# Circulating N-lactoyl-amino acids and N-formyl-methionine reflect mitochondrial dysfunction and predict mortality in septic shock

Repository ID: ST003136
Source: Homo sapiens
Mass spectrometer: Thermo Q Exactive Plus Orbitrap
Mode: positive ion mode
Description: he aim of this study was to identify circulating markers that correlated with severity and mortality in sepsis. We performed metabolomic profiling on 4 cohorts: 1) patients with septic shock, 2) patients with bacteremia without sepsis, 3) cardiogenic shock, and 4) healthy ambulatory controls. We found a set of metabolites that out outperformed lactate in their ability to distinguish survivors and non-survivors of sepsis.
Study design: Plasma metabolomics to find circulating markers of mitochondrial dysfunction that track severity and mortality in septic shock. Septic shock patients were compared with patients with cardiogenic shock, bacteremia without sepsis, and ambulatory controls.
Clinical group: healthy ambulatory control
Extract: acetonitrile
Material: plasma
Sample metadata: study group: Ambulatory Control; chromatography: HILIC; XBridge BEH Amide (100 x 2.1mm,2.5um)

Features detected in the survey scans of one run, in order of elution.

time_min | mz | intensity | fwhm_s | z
3.56 | 154.072 | 1.7e5 | 9 | -
3.56 | 298.115 | 1.7e5 | 10 | -
3.56 | 579.293 | 1.5e5 | 5 | -
3.56 | 330.227 | 1.4e5 | 10 | 1
3.56 | 132.102 | 6.2e4 | 8 | -
3.56 | 337.274 | 3.6e4 | 6 | -
3.56 | 143.064 | 2.7e4 | 19 | -
3.58 | 158.118 | 2.3e5 | 8 | -
3.58 | 112.051 | 2.2e5 | 9 | -
3.58 | 258.170 | 1.3e5 | 14 | -
3.58 | 597.303 | 1.1e5 | 6 | -
3.58 | 112.112 | 6.8e4 | 10 | -
3.58 | 192.069 | 5.2e4 | 15 | -
3.58 | 207.049 | 5.0e4 | 9 | -
3.58 | 821.070 | 4.0e4 | 16 | -
3.58 | 346.038 | 3.7e4 | 15 | -
3.60 | 197.129 | 2.3e5 | 9 | -
3.60 | 374.254 | 1.2e5 | 9 | 1
3.60 | 182.067 | 5.7e4 | 9 | -
3.60 | 227.175 | 4.9e4 | 8 | -
3.60 | 604.064 | 4.9e4 | 21 | -
3.60 | 185.067 | 4.2e4 | 8 | -
3.60 | 183.035 | 3.8e4 | 19 | -
3.60 | 196.067 | 3.7e4 | 18 | -
3.60 | 167.091 | 3.5e4 | 6 | -
3.60 | 235.169 | 3.0e4 | 9 | -
3.62 | 245.150 | 3.1e5 | 5 | -
3.62 | 91.054 | 1.4e5 | 15 | -
3.62 | 160.076 | 1.3e5 | 5 | -
3.62 | 509.335 | 8.5e4 | 5 | -
3.62 | 259.104 | 5.1e4 | 8 | -
3.62 | 877.069 | 4.3e4 | 22 | -
3.62 | 194.070 | 4.2e4 | 16 | -
3.62 | 83.049 | 3.8e4 | 18 | -
3.62 | 341.009 | 3.0e4 | 19 | -
3.65 | 478.197 | 4.4e5 | 10 | 1
3.65 | 432.311 | 3.8e5 | 5 | -
3.65 | 219.076 | 3.4e5 | 5 | 1
3.65 | 414.300 | 2.6e5 | 6 | -
3.65 | 445.054 | 1.6e5 | 16 | -
3.65 | 283.008 | 1.5e5 | 9 | -
3.65 | 285.006 | 1.5e5 | 7 | -
3.65 | 464.192 | 1.0e5 | 5 | -
3.65 | 147.065 | 6.8e4 | 15 | -
3.65 | 711.096 | 4.4e4 | 18 | -
3.65 | 301.139 | 4.3e4 | 9 | -
3.65 | 265.981 | 3.6e4 | 5 | -
3.65 | 267.979 | 3.0e4 | 7 | -
3.67 | 393.050 | 1.0e6 | 16 | -
3.67 | 199.083 | 7.6e5 | 11 | 1
3.67 | 181.072 | 6.7e5 | 11 | 1
3.67 | 389.056 | 4.7e5 | 16 | -
3.67 | 100.051 | 4.3e5 | 10 | -
3.67 | 319.165 | 3.8e5 | 7 | 1
3.67 | 148.043 | 3.5e5 | 6 | -
3.67 | 243.134 | 3.2e5 | 11 | 1
3.67 | 181.038 | 2.9e5 | 21 | -
3.67 | 157.072 | 2.3e5 | 11 | -
3.67 | 397.044 | 1.8e5 | 16 | -
3.67 | 447.051 | 1.5e5 | 15 | -
3.67 | 230.046 | 1.3e5 | 20 | -
3.67 | 158.081 | 1.2e5 | 17 | -
3.67 | 419.552 | 8.5e4 | 14 | -
3.67 | 141.999 | 7.4e4 | 9 | -
3.67 | 365.550 | 7.3e4 | 11 | -
3.67 | 364.551 | 6.8e4 | 12 | -
3.67 | 207.113 | 6.7e4 | 10 | -
3.67 | 392.050 | 6.3e4 | 16 | -
3.67 | 449.047 | 5.9e4 | 18 | -
3.67 | 310.550 | 5.3e4 | 18 | -
3.67 | 498.056 | 5.1e4 | 11 | -
3.67 | 553.558 | 4.6e4 | 12 | -
3.67 | 870.079 | 4.3e4 | 15 | -
3.67 | 666.055 | 4.2e4 | 11 | -
3.67 | 654.072 | 3.3e4 | 9 | -
3.67 | 184.097 | 2.9e4 | 18 | -
3.69 | 391.053 | 1.0e6 | 18 | -
3.69 | 177.044 | 9.5e5 | 19 | -
3.69 | 501.053 | 9.3e5 | 15 | -
3.69 | 497.059 | 9.1e5 | 15 | -
3.69 | 179.041 | 8.9e5 | 20 | -
3.69 | 285.047 | 8.4e5 | 19 | -
3.69 | 91.054 | 8.0e5 | 4 | -
3.69 | 84.044 | 7.1e5 | 6 | -
3.69 | 442.059 | 6.7e5 | 19 | -
3.69 | 248.092 | 6.6e5 | 5 | -
3.69 | 707.076 | 5.9e5 | 24 | 1
3.69 | 552.060 | 5.7e5 | 15 | -
3.69 | 395.047 | 5.5e5 | 16 | -
3.69 | 450.048 | 5.5e5 | 16 | -
3.69 | 287.044 | 5.0e5 | 18 | -
3.69 | 554.057 | 4.8e5 | 16 | 1
3.69 | 129.066 | 4.8e5 | 7 | -
3.69 | 283.050 | 4.8e5 | 18 | -
3.69 | 553.059 | 4.7e5 | 15 | -
3.69 | 147.076 | 4.2e5 | 5 | -
3.69 | 503.050 | 4.1e5 | 14 | -
3.69 | 721.055 | 4.0e5 | 16 | -
3.69 | 247.108 | 4.0e5 | 5 | -
3.69 | 79.228 | 3.3e5 | 16 | -
3.69 | 495.062 | 3.0e5 | 15 | -
3.69 | 344.041 | 2.6e5 | 19 | -
3.69 | 79.006 | 2.6e5 | 16 | -
3.69 | 550.062 | 2.5e5 | 15 | -
3.69 | 136.076 | 2.5e5 | 6 | -
3.69 | 79.450 | 2.5e5 | 16 | -
3.69 | 605.061 | 2.4e5 | 14 | 1
3.69 | 660.063 | 2.3e5 | 15 | -
3.69 | 658.066 | 2.1e5 | 15 | -
3.69 | 266.116 | 1.9e5 | 5 | -
3.69 | 874.074 | 1.7e5 | 16 | 1
3.69 | 289.041 | 1.6e5 | 20 | -
3.69 | 124.039 | 1.6e5 | 19 | -
3.69 | 662.061 | 1.5e5 | 14 | -
3.69 | 452.045 | 1.4e5 | 15 | -
3.69 | 609.056 | 1.3e5 | 15 | -
3.69 | 505.048 | 1.3e5 | 14 | -
3.69 | 79.672 | 1.3e5 | 10 | -
3.69 | 603.064 | 1.3e5 | 14 | -
3.69 | 78.784 | 1.2e5 | 12 | -
3.69 | 873.075 | 1.2e5 | 15 | -
3.69 | 418.553 | 1.1e5 | 17 | -
3.69 | 872.076 | 1.1e5 | 14 | -
3.69 | 337.051 | 1.0e5 | 16 | -
3.69 | 656.069 | 9.9e4 | 16 | -
3.69 | 190.098 | 9.7e4 | 5 | -
3.69 | 664.057 | 9.1e4 | 14 | -
3.69 | 171.076 | 9.0e4 | 7 | -
3.69 | 304.129 | 8.6e4 | 5 | -
3.69 | 366.549 | 7.2e4 | 10 | -
3.69 | 170.045 | 6.9e4 | 6 | -
3.69 | 715.090 | 6.2e4 | 15 | -
3.69 | 154.061 | 5.8e4 | 22 | -
3.69 | 443.057 | 5.5e4 | 16 | -
3.69 | 552.559 | 5.2e4 | 12 | -
3.69 | 712.567 | 5.0e4 | 12 | -
3.69 | 79.005 | 4.7e4 | 14 | -
3.69 | 714.566 | 4.6e4 | 16 | -
3.69 | 394.047 | 4.6e4 | 15 | -
3.69 | 554.556 | 4.5e4 | 21 | -
3.69 | 502.050 | 4.3e4 | 14 | -
3.69 | 367.547 | 3.9e4 | 9 | -
3.69 | 178.061 | 3.7e4 | 9 | -
3.69 | 980.080 | 3.5e4 | 16 | -
3.69 | 253.216 | 3.3e4 | 15 | -
3.69 | 421.549 | 3.3e4 | 14 | -
3.69 | 140.034 | 3.2e4 | 18 | -
3.69 | 279.232 | 2.7e4 | 15 | -
3.71 | 121.028 | 8.0e5 | 10 | -
3.71 | 74.096 | 7.9e5 | 9 | 1
3.71 | 144.066 | 6.3e5 | 15 | 1
3.71 | 127.050 | 5.7e5 | 10 | 1
3.71 | 551.061 | 3.8e5 | 15 | -
3.71 | 114.055 | 3.3e5 | 16 | -
3.71 | 159.076 | 2.4e5 | 10 | -
3.71 | 339.048 | 2.1e5 | 19 | -
3.71 | 232.043 | 1.6e5 | 22 | -
3.71 | 98.060 | 1.4e5 | 15 | -
3.71 | 341.045 | 1.2e5 | 16 | -
3.71 | 302.122 | 1.1e5 | 10 | -
3.71 | 101.071 | 1.1e5 | 77 | -
3.71 | 871.077 | 9.6e4 | 19 | -
3.71 | 234.040 | 9.2e4 | 20 | -
3.71 | 319.129 | 9.2e4 | 7 | -
3.71 | 145.061 | 8.7e4 | 7 | -
3.71 | 205.064 | 8.5e4 | 7 | -
3.71 | 723.052 | 8.4e4 | 20 | -
3.71 | 420.550 | 7.1e4 | 12 | -
3.71 | 417.555 | 7.0e4 | 16 | -
3.71 | 500.053 | 6.9e4 | 12 | -
3.71 | 118.050 | 6.6e4 | 14 | -
3.71 | 471.176 | 6.6e4 | 5 | -
3.71 | 292.158 | 6.5e4 | 7 | -
3.71 | 93.065 | 6.4e4 | 17 | -
3.71 | 311.548 | 6.4e4 | 15 | -
3.71 | 549.064 | 6.2e4 | 16 | -
3.71 | 313.545 | 6.1e4 | 16 | -
3.71 | 271.227 | 6.1e4 | 20 | -
3.71 | 611.052 | 6.1e4 | 12 | -
3.71 | 134.060 | 5.6e4 | 7 | -
3.71 | 456.332 | 5.5e4 | 5 | -
3.71 | 558.051 | 5.5e4 | 14 | -
3.71 | 312.547 | 5.4e4 | 16 | -
3.71 | 140.046 | 5.1e4 | 10 | -
3.71 | 154.050 | 4.9e4 | 16 | -
3.71 | 79.894 | 4.8e4 | 19 | -
3.71 | 715.128 | 4.3e4 | 15 | -
3.71 | 71.037 | 4.3e4 | 19 | -
3.71 | 297.242 | 4.2e4 | 9 | -
3.71 | 399.041 | 4.1e4 | 20 | -
3.71 | 548.065 | 4.0e4 | 12 | -
3.71 | 551.561 | 3.8e4 | 14 | -
3.71 | 878.067 | 3.6e4 | 18 | -
3.71 | 156.102 | 3.6e4 | 22 | -
3.71 | 112.076 | 3.5e4 | 29 | -
3.71 | 291.038 | 3.5e4 | 14 | -
3.71 | 85.076 | 3.4e4 | 14 | -
3.71 | 137.060 | 3.3e4 | 20 | -
3.71 | 185.092 | 3.2e4 | 14 | -
3.73 | 235.118 | 9.1e5 | 5 | 1
3.73 | 252.144 | 5.4e5 | 5 | -
3.73 | 173.081 | 5.2e5 | 5 | -
3.73 | 188.128 | 4.6e5 | 4 | -
3.73 | 203.049 | 2.9e5 | 4 | -
3.73 | 76.039 | 2.8e5 | 11 | -
3.73 | 142.123 | 2.6e5 | 6 | -
3.73 | 272.186 | 2.1e5 | 9 | 1
3.73 | 99.055 | 1.9e5 | 97 | -
3.73 | 146.081 | 1.8e5 | 5 | -
3.73 | 128.045 | 1.5e5 | 14 | -
3.73 | 102.055 | 1.3e5 | 19 | -
3.73 | 155.070 | 1.3e5 | 14 | -
3.73 | 111.044 | 1.2e5 | 7 | -
3.73 | 100.039 | 1.2e5 | 15 | -
3.73 | 204.087 | 1.1e5 | 10 | -
3.73 | 141.066 | 1.1e5 | 16 | -
3.73 | 160.097 | 1.1e5 | 5 | -
3.73 | 239.091 | 1.0e5 | 4 | -
3.73 | 190.107 | 1.0e5 | 9 | -
3.73 | 138.055 | 9.1e4 | 19 | -
3.73 | 596.250 | 8.9e4 | 6 | -
3.73 | 500.286 | 8.7e4 | 4 | -
3.73 | 125.096 | 8.6e4 | 7 | -
3.73 | 155.056 | 8.6e4 | 5 | -
3.73 | 135.080 | 8.4e4 | 14 | -
3.73 | 224.092 | 8.4e4 | 5 | -
3.73 | 168.102 | 7.8e4 | 5 | -
3.73 | 90.055 | 7.6e4 | 22 | -
3.73 | 127.075 | 7.3e4 | 6 | -
3.73 | 131.082 | 6.6e4 | 12 | -
3.73 | 221.153 | 6.1e4 | 5 | -
3.73 | 126.055 | 6.0e4 | 24 | -
3.73 | 126.022 | 5.9e4 | 7 | -
3.73 | 153.066 | 5.7e4 | 26 | -
3.73 | 157.061 | 5.7e4 | 9 | -
3.73 | 101.060 | 5.4e4 | 19 | -
3.73 | 171.102 | 4.6e4 | 12 | -
3.73 | 174.076 | 4.2e4 | 10 | -
3.73 | 71.060 | 4.1e4 | 52 | -
3.73 | 167.107 | 4.1e4 | 12 | -
3.73 | 113.046 | 3.9e4 | 25 | -
3.73 | 95.086 | 3.9e4 | 29 | -
3.73 | 194.081 | 3.8e4 | 7 | -
3.73 | 239.164 | 3.8e4 | 6 | -
3.73 | 81.070 | 3.1e4 | 34 | -
3.73 | 140.071 | 2.9e4 | 12 | -
3.73 | 161.092 | 2.9e4 | 9 | -
3.75 | 169.061 | 4.8e5 | 11 | -
3.75 | 153.041 | 2.5e5 | 10 | -
3.75 | 361.166 | 1.9e5 | 9 | 1
3.75 | 255.098 | 1.9e5 | 5 | -
3.75 | 182.048 | 1.1e5 | 4 | -
3.75 | 175.071 | 9.1e4 | 10 | -
3.75 | 153.091 | 8.7e4 | 7 | -
3.75 | 186.076 | 7.6e4 | 11 | -
3.75 | 238.107 | 7.5e4 | 5 | -
3.75 | 204.123 | 5.5e4 | 9 | -
3.75 | 168.066 | 4.7e4 | 12 | -
3.75 | 268.102 | 4.7e4 | 10 | -
3.75 | 160.060 | 4.0e4 | 9 | -
3.75 | 109.101 | 3.1e4 | 31 | -
3.77 | 466.316 | 4.5e5 | 9 | 1
3.77 | 271.092 | 2.2e5 | 9 | -
3.77 | 448.306 | 2.0e5 | 9 | 1
3.77 | 483.343 | 1.2e5 | 6 | -
3.77 | 344.139 | 7.9e4 | 7 | -
3.77 | 284.116 | 5.3e4 | 17 | -
3.77 | 323.171 | 4.9e4 | 15 | -
3.77 | 102.066 | 4.3e4 | 11 | -
3.77 | 108.081 | 3.9e4 | 10 | -
3.77 | 113.060 | 3.8e4 | 26 | -
3.77 | 275.095 | 3.0e4 | 11 | -
3.79 | 254.220 | 4.1e5 | 7 | -
3.79 | 150.113 | 3.6e5 | 5 | -
3.79 | 301.118 | 2.9e5 | 15 | -
3.79 | 85.028 | 2.7e5 | 9 | -
3.79 | 430.295 | 1.6e5 | 9 | 1
3.79 | 256.224 | 1.5e5 | 7 | -
3.79 | 187.096 | 8.5e4 | 9 | -
3.79 | 412.284 | 7.5e4 | 7 | -
3.79 | 286.140 | 3.9e4 | 5 | -
3.79 | 287.100 | 3.0e4 | 19 | -
3.81 | 180.102 | 2.5e5 | 7 | -
3.81 | 376.269 | 1.7e5 | 7 | -
3.81 | 633.255 | 1.4e5 | 7 | 1
3.81 | 184.060 | 8.4e4 | 5 | -
3.81 | 243.069 | 7.8e4 | 7 | -
3.81 | 154.086 | 6.9e4 | 9 | -
3.81 | 252.125 | 6.2e4 | 7 | -
3.81 | 210.076 | 4.6e4 | 5 | -
3.81 | 178.036 | 3.7e4 | 41 | -
3.81 | 221.041 | 3.5e4 | 16 | -
3.81 | 348.039 | 3.3e4 | 7 | -
3.81 | 129.102 | 3.1e4 | 31 | -
3.81 | 174.957 | 3.0e4 | 15 | -
3.83 | 100.112 | 8.7e5 | 7 | 1
3.83 | 100.022 | 4.6e5 | 6 | -
3.83 | 266.139 | 3.5e5 | 6 | 1
3.83 | 244.066 | 3.5e5 | 9 | -
3.83 | 176.103 | 1.4e5 | 6 | -
3.83 | 302.033 | 1.3e5 | 5 | -
3.83 | 274.119 | 9.6e4 | 5 | -
3.83 | 189.069 | 9.3e4 | 9 | -
3.83 | 194.103 | 6.2e4 | 15 | -
3.83 | 277.209 | 5.1e4 | 9 | -
3.83 | 364.142 | 5.0e4 | 17 | -
3.83 | 345.997 | 4.8e4 | 5 | -
3.83 | 147.027 | 4.3e4 | 6 | -
3.83 | 212.092 | 3.8e4 | 11 | -
3.83 | 103.050 | 2.8e4 | 14 | -
3.83 | 229.118 | 2.8e4 | 8 | -
3.85 | 299.139 | 7.8e5 | 11 | 1
3.85 | 337.142 | 2.5e5 | 12 | -
3.85 | 162.055 | 2.3e5 | 5 | -
3.85 | 408.180 | 9.9e4 | 10 | -
3.85 | 269.138 | 8.1e4 | 4 | -
3.85 | 146.060 | 6.1e4 | 8 | -
3.85 | 180.087 | 5.6e4 | 11 | -
3.85 | 312.155 | 5.6e4 | 14 | -
3.85 | 111.092 | 5.4e4 | 53 | -
3.85 | 598.266 | 5.4e4 | 10 | -
3.85 | 239.106 | 5.2e4 | 12 | -
3.85 | 266.106 | 5.0e4 | 15 | -
3.85 | 146.105 | 4.0e4 | 5 | -
3.85 | 290.105 | 3.7e4 | 9 | -
3.85 | 346.132 | 3.7e4 | 10 | -
3.85 | 372.738 | 3.3e4 | 10 | -
3.85 | 435.179 | 3.2e4 | 5 | -
3.85 | 158.067 | 3.1e4 | 6 | -
3.85 | 112.039 | 3.0e4 | 8 | -
3.85 | 202.050 | 2.9e4 | 6 | -
3.85 | 120.066 | 2.8e4 | 7 | -
3.87 | 257.226 | 7.9e5 | 5 | 1
3.87 | 137.046 | 6.4e5 | 6 | -
3.87 | 82.945 | 3.6e5 | 13 | -
3.87 | 96.922 | 2.7e5 | 13 | -
3.87 | 298.115 | 2.5e5 | 5 | -
3.87 | 203.082 | 2.0e5 | 11 | -
3.87 | 206.118 | 1.8e5 | 6 | -
3.87 | 271.075 | 1.6e5 | 5 | -
3.87 | 310.165 | 1.5e5 | 8 | 1
3.87 | 166.072 | 1.4e5 | 5 | -
3.87 | 198.862 | 1.4e5 | 13 | -
3.87 | 196.865 | 1.3e5 | 11 | -
3.87 | 288.092 | 1.3e5 | 4 | -
3.87 | 89.035 | 1.3e5 | 13 | -
3.87 | 256.821 | 1.3e5 | 14 | -
3.87 | 302.196 | 1.3e5 | 5 | -
3.87 | 254.824 | 1.1e5 | 11 | -
3.87 | 269.088 | 1.1e5 | 5 | -
3.87 | 221.092 | 1.0e5 | 10 | -
3.87 | 535.288 | 9.5e4 | 4 | -
3.87 | 343.006 | 9.2e4 | 9 | -
3.87 | 251.075 | 8.8e4 | 9 | -
3.87 | 345.003 | 7.9e4 | 9 | -
3.87 | 314.779 | 7.9e4 | 13 | -
3.87 | 140.904 | 7.7e4 | 11 | -
3.87 | 182.081 | 7.1e4 | 21 | -
3.87 | 188.092 | 6.4e4 | 13 | -
3.87 | 718.022 | 6.2e4 | 9 | -
3.87 | 316.087 | 6.2e4 | 5 | -
3.87 | 131.070 | 5.9e4 | 5 | -
3.87 | 316.776 | 5.8e4 | 11 | -
3.87 | 258.818 | 5.6e4 | 13 | -
3.87 | 720.020 | 5.1e4 | 9 | -
3.87 | 716.025 | 5.1e4 | 10 | -
3.87 | 341.009 | 4.9e4 | 10 | -
3.87 | 226.107 | 4.9e4 | 31 | -
3.87 | 227.039 | 4.8e4 | 6 | -
3.87 | 142.061 | 4.7e4 | 35 | -
3.87 | 312.782 | 4.7e4 | 11 | -
3.87 | 272.795 | 4.6e4 | 11 | -
3.87 | 322.107 | 4.2e4 | 5 | -
3.87 | 270.798 | 4.0e4 | 11 | -
3.87 | 139.025 | 3.6e4 | 6 | -
3.87 | 250.988 | 3.6e4 | 11 | -
3.87 | 270.134 | 3.6e4 | 9 | -
3.87 | 347.000 | 3.5e4 | 8 | -
3.87 | 488.298 | 3.5e4 | 10 | -
3.87 | 181.999 | 3.5e4 | 5 | -
3.87 | 138.066 | 3.4e4 | 29 | -
3.87 | 283.108 | 3.4e4 | 19 | -
3.87 | 218.133 | 3.2e4 | 5 | -
3.87 | 374.735 | 3.1e4 | 9 | -
3.87 | 183.996 | 3.1e4 | 5 | -
3.87 | 222.076 | 3.1e4 | 8 | -
3.87 | 722.017 | 3.1e4 | 6 | -
3.87 | 276.196 | 3.0e4 | 15 | -
3.87 | 225.005 | 2.9e4 | 9 | -
3.87 | 330.753 | 2.8e4 | 9 | -
3.89 | 80.948 | 9.4e5 | 13 | -
3.89 | 170.081 | 2.4e5 | 8 | -
3.89 | 162.058 | 1.9e5 | 6 | -
3.89 | 197.102 | 1.9e5 | 6 | -
3.89 | 173.129 | 1.7e5 | 13 | -
3.89 | 145.032 | 1.4e5 | 6 | -
3.89 | 138.907 | 1.1e5 | 11 | -
3.89 | 172.072 | 8.5e4 | 29 | -
3.89 | 112.896 | 7.6e4 | 11 | -
3.89 | 98.919 | 7.4e4 | 14 | -
